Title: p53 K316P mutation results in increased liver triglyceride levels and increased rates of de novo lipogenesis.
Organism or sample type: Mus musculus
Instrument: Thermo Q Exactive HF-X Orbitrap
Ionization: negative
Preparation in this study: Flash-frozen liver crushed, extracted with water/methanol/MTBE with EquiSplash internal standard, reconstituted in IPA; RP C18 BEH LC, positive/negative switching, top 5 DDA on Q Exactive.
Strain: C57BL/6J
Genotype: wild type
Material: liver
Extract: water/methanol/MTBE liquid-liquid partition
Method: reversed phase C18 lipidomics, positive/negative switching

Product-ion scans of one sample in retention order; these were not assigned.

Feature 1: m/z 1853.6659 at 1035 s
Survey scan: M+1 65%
over 33%	302.187; 495.456; 539.449; 557.454
8 to 33%	262.422; 648.932; 713.220; 1193.897; 1537.015

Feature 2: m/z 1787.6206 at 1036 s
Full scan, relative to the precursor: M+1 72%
over 33%	497.475; 541.462; 542.464; 1787.605
8 to 33%	182.103; 190.744; 200.651; 279.614; 559.477; 703.273

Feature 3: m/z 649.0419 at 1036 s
over 33%	649.045
8 to 33%	61.003; 62.073; 435.022

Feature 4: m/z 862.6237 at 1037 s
over 33%	91.882; 213.015; 218.820; 218.841; 504.758

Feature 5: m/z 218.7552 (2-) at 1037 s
over 33%	61.007; 170.987; 178.992; 198.981; 198.999
8 to 33%	61.003; 89.109; 101.010; 104.995; 111.866; 115.749; 126.031; 132.990; 133.249; 142.991; 154.992; 155.971; 157.640

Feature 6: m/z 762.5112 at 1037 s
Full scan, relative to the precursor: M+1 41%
over 33%	179.922; 201.889; 255.235; 445.058

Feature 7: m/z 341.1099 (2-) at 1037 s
over 33%	59.013; 71.013; 89.023; 101.023; 119.034; 216.628
8 to 33%	60.751; 75.007; 99.357; 113.023; 119.764; 168.764; 179.056; 216.988; 222.999; 300.990; 302.233; 320.997

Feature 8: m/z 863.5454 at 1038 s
over 33%	213.014; 685.401; 829.785

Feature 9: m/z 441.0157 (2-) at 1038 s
over 33%	441.016
8 to 33%	60.832; 95.789; 96.959; 215.646; 215.671; 420.988
up to 8%	57.865; 64.472; 117.402; 240.068; 400.997

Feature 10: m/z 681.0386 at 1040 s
over 33%	59.953; 61.005; 302.183; 351.384; 452.036; 681.032

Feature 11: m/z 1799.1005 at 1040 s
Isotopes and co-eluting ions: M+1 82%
over 33%	126.651; 134.510; 158.925; 188.086; 313.865; 1140.487

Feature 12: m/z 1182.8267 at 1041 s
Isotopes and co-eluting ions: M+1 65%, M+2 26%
over 33%	215.070; 215.096
8 to 33%	94.080; 143.118; 197.129; 204.964; 210.946; 212.086; 246.242; 420.735; 486.308; 569.781; 588.922; 697.305; 1018.968

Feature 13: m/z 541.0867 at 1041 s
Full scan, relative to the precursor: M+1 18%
over 33%	213.014; 497.096
8 to 33%	195.023; 217.238
up to 8%	113.958; 116.994; 234.241; 247.142; 302.238; 333.338

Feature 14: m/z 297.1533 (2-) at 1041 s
over 33%	297.153
8 to 33%	183.012; 276.988
up to 8%	50.919; 61.011; 61.014; 64.115; 73.190; 183.139; 189.000; 228.990; 253.252; 256.025; 256.985; 318.221

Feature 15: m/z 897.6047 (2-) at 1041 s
over 33%	227.202; 255.614; 365.009; 384.085; 411.237; 902.716; 1144.036

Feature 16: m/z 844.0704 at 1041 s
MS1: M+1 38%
over 33%	61.002; 61.005; 110.999; 257.798; 297.867; 328.070

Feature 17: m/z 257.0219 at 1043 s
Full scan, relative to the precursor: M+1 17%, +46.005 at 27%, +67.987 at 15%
over 33%	213.014
8 to 33%	61.006; 146.916; 209.004; 216.990

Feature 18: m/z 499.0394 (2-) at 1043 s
over 33%	60.884; 215.266; 215.292; 453.035
8 to 33%	52.640; 54.460; 60.881; 91.724; 101.010; 103.654; 116.980; 168.186; 418.799

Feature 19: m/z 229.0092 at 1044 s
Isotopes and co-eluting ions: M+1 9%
over 33%	229.009

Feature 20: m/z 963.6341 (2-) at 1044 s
over 33%	210.017; 227.201
8 to 33%	138.489; 158.881; 195.199; 218.845; 434.555; 849.030

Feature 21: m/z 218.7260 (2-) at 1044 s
over 33%	60.658; 170.987; 178.992; 190.991; 198.981; 198.999
8 to 33%	55.579; 62.220; 78.899; 89.965; 98.195; 117.952; 125.317; 126.486; 132.990; 142.991; 154.992; 179.011

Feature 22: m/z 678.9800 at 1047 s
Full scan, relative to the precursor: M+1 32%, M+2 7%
over 33%	166.992
8 to 33%	314.988; 678.982
up to 8%	61.014; 61.017

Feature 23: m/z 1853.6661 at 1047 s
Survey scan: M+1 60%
over 33%	302.239; 495.456; 539.449; 713.513
8 to 33%	163.031; 200.443; 248.237; 944.508

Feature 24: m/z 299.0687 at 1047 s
over 33%	257.021; 278.984; 299.069
8 to 33%	213.014; 217.195; 232.984
up to 8%	238.993; 253.252; 256.994; 259.000

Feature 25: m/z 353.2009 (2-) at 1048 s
over 33%	96.959; 353.201
up to 8%	61.004; 61.007; 63.184; 109.464; 277.068; 312.989; 351.311

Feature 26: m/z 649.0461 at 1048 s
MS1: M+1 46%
over 33%	215.567; 649.045
8 to 33%	55.130; 60.844; 63.305; 64.429; 82.005; 95.063; 215.592

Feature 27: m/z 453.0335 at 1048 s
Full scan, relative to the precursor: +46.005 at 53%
over 33%	213.013; 453.035
8 to 33%	61.005; 112.984; 143.010; 302.188
up to 8%	72.930; 99.896; 110.092; 111.034; 187.818

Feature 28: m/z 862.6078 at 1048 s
over 33%	61.014; 213.014; 273.109; 488.213; 713.346

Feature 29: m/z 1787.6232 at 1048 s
over 33%	302.237; 541.468
8 to 33%	133.778; 176.757; 184.539; 509.674

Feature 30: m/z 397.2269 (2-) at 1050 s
over 33%	397.227
8 to 33%	52.706; 55.709; 60.797; 62.203; 66.960; 94.804; 96.959; 172.950; 203.039; 216.012; 216.038; 228.270; 231.993; 294.530; 302.200; 376.981; 417.778

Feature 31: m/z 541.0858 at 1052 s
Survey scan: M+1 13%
over 33%	213.014; 497.096
8 to 33%	61.008; 195.023; 302.191
up to 8%	61.011; 231.025; 257.003; 304.812; 475.368

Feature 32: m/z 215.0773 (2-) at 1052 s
over 33%	128.994; 166.992; 194.987; 195.007
8 to 33%	56.165; 61.005; 61.008; 66.384; 86.705; 125.873; 143.052; 197.115; 206.243

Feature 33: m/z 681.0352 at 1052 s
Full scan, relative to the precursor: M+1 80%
over 33%	56.956; 61.002; 61.005; 201.259; 213.858; 273.726; 279.107; 279.791; 434.407; 478.750; 549.049; 681.032

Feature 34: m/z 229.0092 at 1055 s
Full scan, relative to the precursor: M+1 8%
over 33%	229.009

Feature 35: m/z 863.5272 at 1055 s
over 33%	213.013; 217.926; 217.948
8 to 33%	73.943; 73.990; 86.939; 220.196; 545.414

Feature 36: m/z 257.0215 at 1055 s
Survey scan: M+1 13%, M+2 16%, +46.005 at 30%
over 33%	213.014; 257.024
8 to 33%	92.995; 120.844; 170.988; 207.259; 216.990; 228.988; 236.998

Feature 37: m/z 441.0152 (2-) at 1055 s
over 33%	441.017
8 to 33%	61.014; 96.959; 302.236
up to 8%	64.567; 78.992; 143.325; 273.492; 378.004; 385.225

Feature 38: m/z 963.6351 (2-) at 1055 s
over 33%	210.017; 227.203; 849.534
8 to 33%	148.600; 225.187; 374.618; 739.026; 746.399; 849.033; 1862.240

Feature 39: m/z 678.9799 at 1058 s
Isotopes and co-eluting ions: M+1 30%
over 33%	166.992
8 to 33%	314.987; 678.978
up to 8%	61.005; 61.008

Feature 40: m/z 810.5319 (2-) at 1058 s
over 33%	61.002; 61.005; 61.546; 73.295; 81.991; 98.715; 103.665; 132.971; 186.515; 201.398; 283.263; 450.173

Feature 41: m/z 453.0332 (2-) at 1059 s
over 33%	112.985; 215.565; 453.034
8 to 33%	60.842; 90.306; 143.010; 213.014
up to 8%	50.184; 52.061; 54.570; 120.575; 470.183

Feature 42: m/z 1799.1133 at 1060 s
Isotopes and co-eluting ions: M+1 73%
over 33%	134.738; 143.051; 252.983; 339.602; 543.311; 555.509; 887.410; 1799.117

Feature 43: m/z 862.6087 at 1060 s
over 33%	61.004; 187.159; 203.152; 213.014; 230.949

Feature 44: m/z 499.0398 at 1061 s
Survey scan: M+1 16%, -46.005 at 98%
over 33%	215.271; 453.030
8 to 33%	213.013; 258.302

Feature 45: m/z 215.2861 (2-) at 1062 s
over 33%	128.995; 166.992; 194.988; 218.935
8 to 33%	51.428; 58.550; 60.655; 63.199; 77.256; 125.872; 152.938; 195.005; 204.886; 205.202

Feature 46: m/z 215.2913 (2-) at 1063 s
over 33%	166.992; 194.987; 195.005; 218.921
8 to 33%	60.653; 62.110; 104.760; 106.740; 115.066; 125.872; 237.432; 238.236

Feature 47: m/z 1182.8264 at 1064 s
over 33%	215.079
8 to 33%	101.023; 143.118; 155.082; 197.129; 338.367; 394.267; 394.467; 582.356; 910.311

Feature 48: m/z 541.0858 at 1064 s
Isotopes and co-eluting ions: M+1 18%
over 33%	213.014; 497.095
8 to 33%	61.005; 195.024; 302.235
up to 8%	61.008

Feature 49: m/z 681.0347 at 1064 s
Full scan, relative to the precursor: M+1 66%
over 33%	61.004; 95.876; 225.064; 452.035; 521.836; 681.037

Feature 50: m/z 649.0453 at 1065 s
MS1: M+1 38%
over 33%	649.044
8 to 33%	61.001; 61.005; 81.000; 159.147; 298.090; 302.188; 435.019

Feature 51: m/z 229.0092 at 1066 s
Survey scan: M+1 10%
over 33%	229.009

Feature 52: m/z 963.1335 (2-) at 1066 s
over 33%	135.092; 137.915; 162.750; 210.018; 218.829; 227.202; 271.066; 277.278; 284.055; 323.567; 475.490; 591.487; 1111.398

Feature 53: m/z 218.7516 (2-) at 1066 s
over 33%	60.657; 154.991; 170.987; 178.991; 198.981; 198.999
8 to 33%	61.837; 63.952; 118.982; 140.995; 146.652; 190.989; 222.582

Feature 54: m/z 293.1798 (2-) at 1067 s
over 33%	96.959; 293.180
up to 8%	193.159; 217.281; 229.028; 242.987; 252.990; 272.997

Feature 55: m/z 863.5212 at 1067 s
over 33%	61.003; 77.094; 213.014; 435.020; 590.273

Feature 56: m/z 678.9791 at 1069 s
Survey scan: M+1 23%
over 33%	166.992
8 to 33%	61.004; 314.988; 678.982
up to 8%	61.001; 110.953; 180.163; 223.268; 240.131; 302.195; 342.364; 514.167

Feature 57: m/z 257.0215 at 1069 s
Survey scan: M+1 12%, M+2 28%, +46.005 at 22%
over 33%	213.014; 257.024
8 to 33%	61.006; 213.074; 216.989; 225.198; 228.989; 236.998
up to 8%	92.994

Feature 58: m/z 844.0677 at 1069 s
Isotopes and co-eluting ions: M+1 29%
over 33%	61.002; 61.005; 122.092; 249.279; 317.966; 757.857

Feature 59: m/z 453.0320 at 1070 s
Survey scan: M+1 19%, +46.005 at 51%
over 33%	213.015; 453.034
8 to 33%	112.984; 143.011
up to 8%	52.071; 57.075; 69.880; 135.916; 349.810

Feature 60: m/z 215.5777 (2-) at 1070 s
over 33%	60.834; 125.872; 166.992; 194.987
8 to 33%	66.115; 78.386; 99.453; 128.994; 146.681

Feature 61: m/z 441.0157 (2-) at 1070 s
over 33%	215.657; 441.016
8 to 33%	60.834; 302.198
up to 8%	60.831; 68.977; 78.729; 104.920; 180.611; 201.584

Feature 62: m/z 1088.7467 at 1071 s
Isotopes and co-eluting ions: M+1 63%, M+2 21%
over 33%	143.118; 155.082; 186.124; 197.129; 302.240; 713.288
8 to 33%	125.975; 169.097; 304.753; 318.827; 468.837; 482.700; 532.251; 893.618; 918.006

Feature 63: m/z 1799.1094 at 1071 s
over 33%	257.534; 433.467; 446.498; 713.379; 1580.474; 1799.087

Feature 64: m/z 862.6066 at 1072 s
over 33%	213.015; 214.918; 214.944
8 to 33%	60.960; 114.138; 355.295; 412.312; 591.073

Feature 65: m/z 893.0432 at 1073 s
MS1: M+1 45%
over 33%	125.075; 131.837; 133.426; 217.156; 290.571
8 to 33%	74.126

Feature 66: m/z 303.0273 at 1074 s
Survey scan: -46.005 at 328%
over 33%	216.989; 217.127; 217.151; 257.022; 282.979
8 to 33%	59.001; 122.887; 206.130; 254.987; 262.995

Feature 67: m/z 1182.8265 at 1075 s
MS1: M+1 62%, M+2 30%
over 33%	215.077
8 to 33%	84.094; 302.235; 445.664; 611.232; 753.657

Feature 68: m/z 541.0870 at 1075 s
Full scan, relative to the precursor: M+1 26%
over 33%	213.014; 497.096
8 to 33%	61.008
up to 8%	108.067

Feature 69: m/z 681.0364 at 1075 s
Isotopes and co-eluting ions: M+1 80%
over 33%	61.001; 61.004; 152.171; 162.074; 202.126; 222.750; 239.167; 240.247; 452.040; 681.037

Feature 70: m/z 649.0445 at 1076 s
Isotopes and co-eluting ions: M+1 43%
over 33%	649.047
8 to 33%	55.982; 61.005; 61.007; 292.789; 435.022

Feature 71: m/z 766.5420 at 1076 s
over 33%	54.957; 148.948; 244.866; 642.377

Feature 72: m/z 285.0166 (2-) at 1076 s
over 33%	215.285; 257.022
8 to 33%	60.882; 132.989; 201.687; 216.989; 244.984; 264.991; 295.122; 301.244
up to 8%	55.799; 56.269; 60.885; 130.262; 156.882

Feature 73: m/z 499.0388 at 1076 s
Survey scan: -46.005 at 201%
over 33%	215.260; 453.035
8 to 33%	74.957; 156.069; 213.015; 241.959; 409.718

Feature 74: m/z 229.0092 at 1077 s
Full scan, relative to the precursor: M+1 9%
over 33%	229.009
